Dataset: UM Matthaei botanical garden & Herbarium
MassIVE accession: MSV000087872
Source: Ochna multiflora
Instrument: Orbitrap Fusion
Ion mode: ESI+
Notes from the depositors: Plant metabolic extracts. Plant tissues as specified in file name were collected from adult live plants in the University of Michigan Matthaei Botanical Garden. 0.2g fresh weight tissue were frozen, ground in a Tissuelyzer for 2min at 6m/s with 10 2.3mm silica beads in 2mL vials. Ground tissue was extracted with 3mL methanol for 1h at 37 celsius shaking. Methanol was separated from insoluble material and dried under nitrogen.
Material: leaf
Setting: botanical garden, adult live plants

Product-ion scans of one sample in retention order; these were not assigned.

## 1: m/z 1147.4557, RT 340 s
idx|m/z|intensity
1|164.9958|56
2|168.7916|53
3|337.3502|86
4|536.0927|59
5|547.2377|108
6|605.2438|73
7|721.7094|56
8|975.3469|86
9|1003.3730|94
10|1017.4012|99
11|1045.4335|101
12|1129.4326|90
13|1147.4548|1000

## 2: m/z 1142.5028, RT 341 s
idx|m/z|intensity
1|114.0433|53
2|139.0388|1000
3|163.0387|521
4|184.1433|56
5|205.0495|248
6|227.1285|69
7|229.0495|83
8|247.0622|58
9|265.0713|74
10|283.0805|232
11|301.0919|358
12|301.1657|380
13|315.1571|156
14|327.1597|113
15|395.0287|65
16|401.1894|60
17|447.1783|142
18|465.1903|74
19|528.3032|64
20|584.5706|63
21|615.3145|82
22|702.8303|64
23|729.3315|102
24|739.3221|85
25|765.3508|125
26|783.3568|123
27|875.6719|58

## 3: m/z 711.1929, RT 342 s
idx|m/z|intensity
1|121.0287|149
2|139.0385|43
3|265.0681|47
4|280.3482|39
5|316.0271|35
6|327.0857|73
7|337.3572|53
8|382.0513|37
9|429.1179|1000
10|440.9632|49

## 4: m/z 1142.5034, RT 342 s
idx|m/z|intensity
1|139.0389|1000
2|151.0388|53
3|163.0388|546
4|181.0495|88
5|205.0496|266
6|227.1278|57
7|229.0497|46
8|235.0599|84
9|247.0607|97
10|265.0697|45
11|283.0819|186
12|301.0918|410
13|301.1649|399
14|315.1588|185
15|325.1421|47
16|327.1589|76
17|339.1584|63
18|389.1956|80
19|413.1974|45
20|421.1625|62
21|447.1806|148
22|465.1897|103
23|521.2178|48
24|539.2250|55
25|615.3147|74
26|739.3317|62
27|765.3463|110
28|783.3580|64

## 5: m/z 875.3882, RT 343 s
idx|m/z|intensity
1|257.0631|50
2|347.0937|149
3|363.0899|152
4|405.1387|50
5|433.2578|52
6|463.1414|164
7|477.1592|46
8|527.2103|107
9|529.2271|48
10|535.1635|68
11|547.2360|185
12|557.2222|59
13|591.2242|49
14|605.2383|165
15|631.2576|185
16|647.2538|81
17|661.2648|97
18|673.2640|56
19|689.3399|62
20|690.2711|96
21|703.2758|183
22|717.3015|65
23|731.3077|101
24|745.3386|85
25|773.3572|211
26|774.3657|64
27|857.3760|45
28|875.3879|1000

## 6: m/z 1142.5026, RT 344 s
idx|m/z|intensity
1|139.0389|1000
2|151.0392|42
3|163.0389|547
4|173.0599|50
5|181.0490|116
6|189.0549|44
7|193.1228|52
8|205.0492|225
9|227.1281|50
10|229.0497|57
11|235.0600|78
12|247.0586|52
13|283.0817|177
14|301.0923|369
15|301.1650|372
16|315.1583|191
17|325.1440|52
18|327.1591|104
19|339.1590|96
20|389.1950|47
21|421.1652|80
22|447.1813|152
23|465.1900|76
24|615.3132|67
25|627.3181|67
26|739.3359|43
27|765.3474|117
28|783.3530|74

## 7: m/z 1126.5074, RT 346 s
idx|m/z|intensity
1|119.0853|90
2|139.0389|468
3|160.8033|66
4|163.0387|242
5|181.0487|84
6|193.1228|252
7|205.0494|158
8|211.1323|392
9|235.0602|110
10|267.1586|167
11|283.0816|177
12|285.1698|365
13|301.0923|356
14|315.1570|103
15|447.1797|1000
16|465.1885|110
17|485.1972|69
18|513.0967|66
19|513.1874|68
20|521.2161|338
21|569.0546|70
22|593.3105|124
23|695.3234|104
24|713.3269|299
25|731.3435|538
26|749.3557|156
27|755.3399|65
28|797.3516|76

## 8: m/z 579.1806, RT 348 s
idx|m/z|intensity
1|123.0446|100
2|127.0389|323
3|139.0389|148
4|151.0389|47
5|163.0390|154
6|247.0588|56
7|259.0606|61
8|271.0600|102
9|275.0558|115
10|283.0594|58
11|287.0551|135
12|291.0869|49
13|309.1006|191
14|327.1113|1000
15|345.1227|120
16|350.1234|53
17|353.2671|71
18|369.1209|267
19|369.1612|61
20|387.1310|59
21|409.0891|159
22|429.1477|55

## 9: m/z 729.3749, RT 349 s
idx|m/z|intensity
1|59.0034|25
2|240.8694|27
3|295.0678|27
4|385.1875|30
5|469.2050|220
6|501.2281|128
7|512.8907|28
8|527.2870|54
9|538.2391|32
10|683.3270|36
11|697.3399|246
12|729.3661|1000

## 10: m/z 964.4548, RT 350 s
idx|m/z|intensity
1|139.0389|1000
2|151.0381|48
3|163.0388|364
4|175.1119|36
5|181.0494|34
6|193.1220|117
7|205.0499|117
8|211.1326|211
9|247.0584|46
10|267.1585|60
11|283.0810|84
12|285.1710|184
13|301.0917|164
14|315.1591|146
15|327.1602|96
16|337.3395|63
17|337.3737|55
18|339.1564|56
19|421.1646|95
20|447.1804|125
21|465.1899|112
22|611.3252|95
23|731.3362|57
24|745.6886|59
25|749.3513|87

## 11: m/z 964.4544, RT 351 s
idx|m/z|intensity
1|81.0341|56
2|139.0389|1000
3|163.0390|370
4|173.0598|45
5|181.0493|40
6|193.1220|154
7|205.0494|101
8|211.1326|194
9|235.0601|50
10|267.1606|46
11|283.0804|85
12|285.1702|300
13|301.0916|193
14|313.0705|50
15|315.1574|133
16|327.1581|98
17|389.1935|52
18|421.1642|103
19|447.1809|132
20|465.1912|102
21|521.2155|40
22|539.2275|60
23|581.3124|56
24|593.3107|55
25|611.3201|77
26|705.3182|48
27|749.3510|102
28|767.3636|49

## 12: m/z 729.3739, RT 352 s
idx|m/z|intensity
1|71.9256|22
2|119.1104|20
3|251.1268|27
4|341.9074|25
5|469.2051|281
6|471.4291|32
7|501.2314|104
8|589.0425|28
9|599.3064|32
10|639.2957|35
11|697.3378|274
12|729.3652|1000
